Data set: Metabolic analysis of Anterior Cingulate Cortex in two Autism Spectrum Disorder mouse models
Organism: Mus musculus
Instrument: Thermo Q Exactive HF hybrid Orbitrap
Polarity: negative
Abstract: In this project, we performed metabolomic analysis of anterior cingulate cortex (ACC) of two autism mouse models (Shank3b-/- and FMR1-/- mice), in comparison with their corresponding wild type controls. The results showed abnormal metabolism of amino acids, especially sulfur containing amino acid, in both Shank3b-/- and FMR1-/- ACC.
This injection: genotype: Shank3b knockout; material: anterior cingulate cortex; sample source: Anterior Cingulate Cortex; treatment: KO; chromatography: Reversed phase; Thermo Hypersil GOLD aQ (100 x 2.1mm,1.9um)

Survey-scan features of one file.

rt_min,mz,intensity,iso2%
14.20,532.2328,1.0e5,-
14.21,617.3591,1.1e6,21
14.21,299.2600,7.5e5,-
14.21,653.3033,2.5e5,-
14.21,431.2924,2.3e5,-
14.23,239.0603,9.1e5,-
14.23,661.3856,6.8e5,-
14.23,705.4120,3.7e5,-
14.23,224.0281,2.3e5,-
14.23,225.0259,2.2e5,-
14.23,208.9221,1.8e5,-
14.23,165.0414,1.6e5,-
14.23,493.2273,1.3e5,-
14.23,826.5622,1.2e5,-
14.24,526.3162,1.2e6,-
14.24,423.1158,9.7e5,-
14.24,790.5631,9.6e5,-
14.24,407.1882,8.0e5,-
14.24,381.2432,4.9e5,-
14.24,381.3537,4.6e5,-
14.24,395.1540,4.2e5,-
14.24,651.3779,4.2e5,-
14.24,115.8995,2.9e5,-
14.24,443.0664,2.8e5,-
14.24,647.3857,2.7e5,-
14.24,749.4377,2.6e5,-
14.24,441.1056,2.6e5,-
14.24,436.1357,2.4e5,-
14.24,452.2794,2.2e5,-
14.24,501.1481,2.2e5,-
14.24,547.4056,1.9e5,-
14.24,106.2782,1.7e5,-
14.24,502.1461,1.6e5,-
14.24,463.2525,1.2e5,-
14.26,381.0745,4.7e5,-
14.26,115.9230,3.5e5,-
14.26,257.2129,3.2e5,-
14.26,441.1808,3.1e5,-
14.26,317.2126,2.1e5,-
14.26,377.2326,1.7e5,-
14.28,890.5942,5.1e5,-
14.28,534.1630,3.6e5,-
14.28,323.1980,2.6e5,-
14.28,203.0353,1.3e5,-
14.29,658.4199,7.2e5,-
14.29,568.0280,6.0e5,-
14.29,344.1422,5.3e5,-
14.29,894.4626,3.5e5,-
14.29,505.1382,3.3e5,-
14.29,371.1535,3.2e5,-
14.29,701.2933,3.1e5,-
14.29,390.2659,2.4e5,-
14.29,302.2900,2.1e5,-
14.29,338.1886,1.8e5,-
14.31,142.0677,1.3e6,-
14.31,481.2370,1.2e6,-
14.31,668.1951,9.1e5,-
14.31,1137.5466,7.3e5,-
14.31,152.9963,7.3e5,-
14.31,102.5601,6.5e5,-
14.31,142.0712,5.8e5,-
14.31,568.0144,5.3e5,-
14.31,791.5661,4.9e5,-
14.31,625.1874,4.1e5,-
14.31,154.8230,4.0e5,-
14.31,142.3186,3.9e5,-
14.31,508.1691,3.4e5,-
14.31,404.1620,3.0e5,-
14.31,627.3810,2.9e5,-
14.31,947.3870,2.1e5,-
14.31,142.3220,2.1e5,-
14.31,492.1229,1.8e5,-
14.31,746.5145,1.4e5,-
14.32,309.2054,9.6e5,-
14.32,333.2267,6.3e5,-
14.32,347.2435,6.0e5,-
14.32,327.1274,5.1e5,-
14.32,293.2127,5.0e5,-
14.32,563.4173,4.9e5,-
14.32,332.2303,4.1e5,-
14.32,281.2277,3.8e5,-
14.32,403.1644,3.6e5,-
14.32,624.1875,3.3e5,-
14.32,425.1438,2.6e5,-
14.32,535.1300,1.9e5,-
14.32,548.1490,1.7e5,-
14.34,450.2637,9.8e5,-
14.34,299.2598,9.2e5,-
14.34,623.4179,4.8e5,-
14.34,401.1438,4.2e5,-
14.34,381.1602,3.7e5,-
14.34,595.2895,3.4e5,-
14.34,459.1379,2.4e5,-
14.34,407.2429,2.1e5,-
14.34,478.1451,1.1e5,-
14.35,354.2447,6.3e5,-
14.35,384.2549,4.9e5,-
14.35,444.2438,4.8e5,-
14.35,115.8980,3.6e5,-
14.35,321.2439,2.9e5,-
14.35,321.0883,1.5e5,-
14.35,493.1188,1.5e5,-
14.35,439.2366,1.4e5,-
14.37,599.4183,6.8e5,-
14.37,377.1435,2.9e5,-
14.37,582.2833,1.7e5,-
14.37,359.2212,1.5e5,-
14.37,386.1519,1.4e5,-
14.38,507.2742,1.2e6,-
14.38,269.2128,9.6e5,-
14.38,319.2285,9.5e5,-
14.38,449.3287,5.4e5,-
14.38,520.2685,2.6e5,-
14.38,446.2415,1.6e5,-
14.38,288.0356,1.4e5,-
14.40,383.2923,7.5e5,-
14.40,387.1478,6.2e5,-
14.40,478.2948,3.9e5,-
14.40,488.2509,3.8e5,-
14.40,473.1532,3.0e5,-
14.40,200.9898,2.4e5,-
14.40,736.2639,2.4e5,-
14.40,792.5744,2.3e5,-
14.40,115.9252,1.9e5,-
14.40,176.0203,1.6e5,-
14.40,115.9163,1.6e5,-
14.40,341.1464,1.3e5,-
14.40,481.1737,1.3e5,-
14.40,132.0134,1.2e5,-
14.40,260.9567,1.1e5,-
14.42,289.2185,7.6e5,-
14.42,381.1914,6.4e5,-
14.42,381.0811,6.0e5,-
14.42,409.2457,4.1e5,-
14.42,412.2865,3.8e5,-
14.42,487.2545,2.6e5,-
14.42,477.2479,2.4e5,-
14.42,407.2220,1.9e5,-
14.42,194.0309,1.5e5,-
14.43,578.3267,7.1e5,-
14.43,431.1549,4.6e5,-
14.43,305.2158,3.6e5,-
14.43,415.1828,3.2e5,-
14.43,489.2474,3.1e5,-
14.43,431.3176,2.7e5,-
14.43,433.2386,2.4e5,-
14.43,167.0193,2.3e5,-
14.45,131.0703,1.3e6,-
14.45,624.2053,1.3e6,-
14.45,606.2826,1.2e6,-
14.45,465.1255,1.1e6,-
14.45,641.2194,5.9e5,-
14.45,131.0734,5.4e5,-
14.45,924.4573,4.3e5,-
14.45,452.2795,4.0e5,-
14.45,131.3213,3.9e5,-
14.45,491.1224,3.7e5,-
14.45,115.9246,3.2e5,-
14.45,397.1697,2.9e5,-
14.45,951.4709,2.6e5,-
14.45,536.2372,2.1e5,-
14.45,445.1744,1.8e5,-
14.45,245.1947,1.5e5,-
14.46,625.3833,9.7e5,-
14.46,353.1432,9.0e5,-
14.46,427.2020,8.9e5,-
14.46,506.3492,6.7e5,-
14.46,445.2402,6.0e5,-
14.46,168.9635,5.8e5,-
14.46,311.2057,5.1e5,-
14.46,349.2242,3.8e5,-
14.46,154.9479,3.5e5,-
14.46,353.2164,3.4e5,-
14.46,356.2812,3.1e5,-
14.46,425.2205,2.9e5,-
14.46,182.9791,2.5e5,-
14.46,493.2268,2.3e5,-
14.46,521.2249,2.2e5,-
14.46,846.6224,2.2e5,-
14.46,566.2287,2.1e5,-
14.46,418.2473,1.8e5,-
14.46,376.2364,1.8e5,-
14.46,453.1988,1.6e5,-
14.48,463.2265,1.3e6,-
14.48,315.2348,1.0e6,-
14.48,864.4876,9.7e5,-
14.48,358.2462,8.5e5,-
14.48,414.1878,7.9e5,-
14.48,430.1786,6.9e5,-
14.48,429.1803,6.9e5,-
14.48,435.1340,6.7e5,-
14.48,1067.6134,5.9e5,-
14.48,600.2048,5.2e5,-
14.48,125.0704,5.1e5,-
14.48,1091.6122,4.7e5,-
14.48,819.5971,4.1e5,-
14.48,653.3016,3.8e5,-
14.48,421.2039,3.8e5,-
14.48,464.1289,3.3e5,-
14.48,368.2008,3.2e5,-
14.48,844.6102,3.1e5,-
14.48,557.2892,3.0e5,-
14.48,381.0720,3.0e5,-
14.48,324.1926,2.8e5,-
14.48,309.2444,2.4e5,-
14.48,375.2371,2.1e5,-
14.48,480.1424,1.8e5,-
14.48,457.2060,1.6e5,-
14.49,552.3119,8.3e5,-
14.49,906.5350,8.0e5,-
14.49,701.3527,5.7e5,-
14.49,285.2439,5.3e5,-
14.49,412.3439,3.5e5,-
14.49,661.4000,3.4e5,-
14.49,509.1327,2.3e5,-
14.49,567.2264,1.9e5,-
14.51,383.2208,1.2e6,-
14.51,685.4041,1.0e6,-
14.51,412.2536,8.0e5,-
14.51,243.2153,6.8e5,-
14.51,380.2604,6.4e5,-
14.51,108.9966,5.1e5,-
14.51,796.5517,4.4e5,-
14.51,547.4049,3.8e5,-
14.51,115.9434,3.7e5,-
14.51,115.8996,2.7e5,-
14.52,393.2316,1.3e6,-
14.52,476.2790,1.2e6,-
14.52,818.5940,7.9e5,-
14.52,291.2334,6.0e5,-
14.53,747.4705,1.1e6,-
14.53,528.3103,1.0e6,-
14.53,431.2650,1.0e6,-
14.53,447.2740,8.4e5,-
14.53,615.4639,7.6e5,-
14.53,471.2096,5.0e5,-
14.55,772.4149,1.2e6,-
14.55,249.1865,1.1e6,-
14.55,505.1939,1.1e6,-
14.55,302.2877,1.0e6,-
14.55,309.2234,8.6e5,-
14.55,162.3592,8.2e5,-
14.55,748.5281,7.5e5,-
14.55,816.5759,5.1e5,-
14.56,297.2234,1.3e6,-
14.56,363.2110,1.1e6,-
14.56,953.6228,9.8e5,-
14.56,741.4273,9.8e5,-
14.56,460.2539,1.2e6,-
14.56,479.1416,9.8e5,-
14.56,955.6251,7.1e5,-
14.56,1108.7966,7.1e5,-
14.56,552.2951,6.5e5,-
14.59,522.2218,1.3e6,-
14.60,723.4690,9.6e5,-
14.60,473.2073,9.3e5,-
14.60,239.0597,6.5e5,-
14.61,724.4151,1.3e6,-
14.61,725.4154,1.2e6,-
14.61,423.2743,1.1e6,-
14.61,223.0290,9.7e5,-
14.61,156.3626,8.5e5,-
14.61,1084.7976,7.6e5,-
14.61,481.1920,7.6e5,-
14.62,836.5375,9.4e5,-
14.62,723.5176,9.1e5,-
14.64,668.4441,1.3e6,-
14.64,478.2141,1.1e6,-
14.64,357.1698,8.9e5,-
14.64,156.6097,7.0e5,-
14.64,257.2286,6.5e5,-
14.65,591.4636,1.1e6,-
14.66,773.5342,8.1e5,-
14.66,700.4170,6.6e5,-
14.67,774.5689,1.1e6,-
14.67,559.4748,1.1e6,-
14.67,456.1944,8.1e5,-
14.67,455.1949,8.0e5,-
14.67,699.4183,5.4e5,-
14.68,645.4418,1.2e6,-
14.68,384.2614,1.1e6,-
14.68,502.2947,9.9e5,-
14.68,449.2194,4.9e5,-
14.68,409.2449,4.0e5,-
14.68,448.2234,3.4e5,-
14.68,605.4297,2.8e5,-
14.70,108.9966,1.1e6,-
14.70,526.2950,1.1e6,-
14.70,378.2191,1.0e6,-
14.70,418.2318,8.6e5,-
14.70,364.2036,7.7e5,-
14.70,568.3270,7.1e5,-
14.70,168.9634,6.6e5,-
14.70,640.4011,5.4e5,-
14.70,404.2155,5.1e5,-
14.70,790.5624,4.8e5,-
14.70,200.9896,4.6e5,-
14.70,665.3946,4.6e5,-
14.70,451.2549,4.5e5,-
14.70,182.9791,4.4e5,-
14.70,627.3828,4.2e5,-
14.70,115.9432,4.2e5,-
14.70,439.1831,4.1e5,-
14.70,101.9341,3.9e5,-
14.70,437.2382,3.6e5,-
14.70,423.3493,2.9e5,-
14.70,398.2297,2.7e5,-
14.70,491.1226,2.5e5,-
14.70,757.3337,2.3e5,-
14.70,864.5768,2.2e5,-
14.71,557.3374,1.0e6,-
14.71,497.1555,9.7e5,-
14.71,405.2120,9.7e5,-
14.71,498.1535,8.9e5,-
14.71,399.1701,8.8e5,-
14.71,338.2705,8.3e5,-
14.71,841.5812,8.1e5,-
14.71,608.3583,7.9e5,-
14.71,349.2243,7.2e5,-
14.71,499.1527,5.7e5,-
14.71,392.2354,5.5e5,-
14.71,687.4044,5.2e5,-
14.71,438.2688,4.9e5,-
14.71,425.2203,4.8e5,-
14.71,435.2032,4.8e5,-
14.71,403.1961,4.6e5,-
14.71,639.2247,3.7e5,-
14.71,439.2361,3.4e5,-
14.71,454.2142,3.3e5,-
14.71,485.2258,2.9e5,-
14.71,569.2726,2.7e5,-
14.71,134.9931,2.5e5,-
14.71,115.0404,2.1e5,-
14.71,339.2005,1.8e5,-
14.73,670.3959,1.3e6,-
14.73,818.5921,8.2e5,-
14.73,594.3428,7.4e5,-
14.73,601.3637,6.0e5,-
14.73,353.2161,5.0e5,-
14.73,454.2557,5.0e5,-
14.73,115.8984,3.9e5,-
14.73,638.3690,3.6e5,-
14.73,548.4076,3.2e5,-
14.73,518.2902,2.7e5,-
14.73,844.6097,2.5e5,-
14.73,699.3654,2.2e5,-
14.73,472.2123,2.2e5,-
14.73,292.2294,2.0e5,-
14.73,193.0159,2.0e5,-
14.73,487.2229,2.0e5,-
14.73,115.9255,1.8e5,-
14.73,951.4697,1.8e5,-
14.73,395.0868,1.8e5,-
14.73,455.2519,1.7e5,-
14.73,459.1373,1.7e5,-
14.74,437.2920,1.3e6,-
14.74,347.2435,1.2e6,17
14.74,684.4112,1.0e6,-
14.74,355.3223,8.7e5,-
14.74,652.3851,4.1e5,-
14.74,645.3912,3.6e5,-
14.74,346.2479,3.3e5,-
14.74,411.2531,3.3e5,-
14.74,323.2600,2.7e5,-
14.74,726.4211,1.9e5,-
14.76,604.3634,1.2e6,-
14.76,435.2736,4.3e5,-
14.76,157.1238,4.2e5,-
14.76,313.2214,3.7e5,-
14.76,391.2265,3.4e5,-
14.76,536.3004,3.3e5,-
14.76,665.4659,3.2e5,-
14.76,151.0203,1.7e5,-
14.77,824.5836,8.0e5,-
14.77,204.9428,6.9e5,-
14.77,352.2863,5.8e5,-
14.77,366.3022,4.8e5,-
14.77,506.3263,4.3e5,-
14.77,435.1342,2.9e5,-
14.77,596.3576,2.9e5,-
14.77,431.1552,2.8e5,-
14.77,421.1364,2.5e5,-
14.77,152.0196,2.4e5,-
14.77,592.3632,2.3e5,-
14.77,216.0389,2.3e5,-
14.77,418.2476,2.2e5,-
14.77,244.2193,1.8e5,-
14.79,1049.6811,1.3e6,-
14.79,138.5874,1.1e6,-
14.79,343.1410,7.6e5,-
14.79,636.3514,6.9e5,-
14.79,138.5907,4.9e5,-
14.79,161.9360,4.7e5,-
14.79,131.0141,4.4e5,-
14.79,313.2393,4.3e5,-
14.79,491.2405,3.9e5,-
14.79,138.8383,3.1e5,-
14.79,130.0176,2.9e5,-
14.79,153.0161,2.8e5,-
14.79,556.3276,2.8e5,-
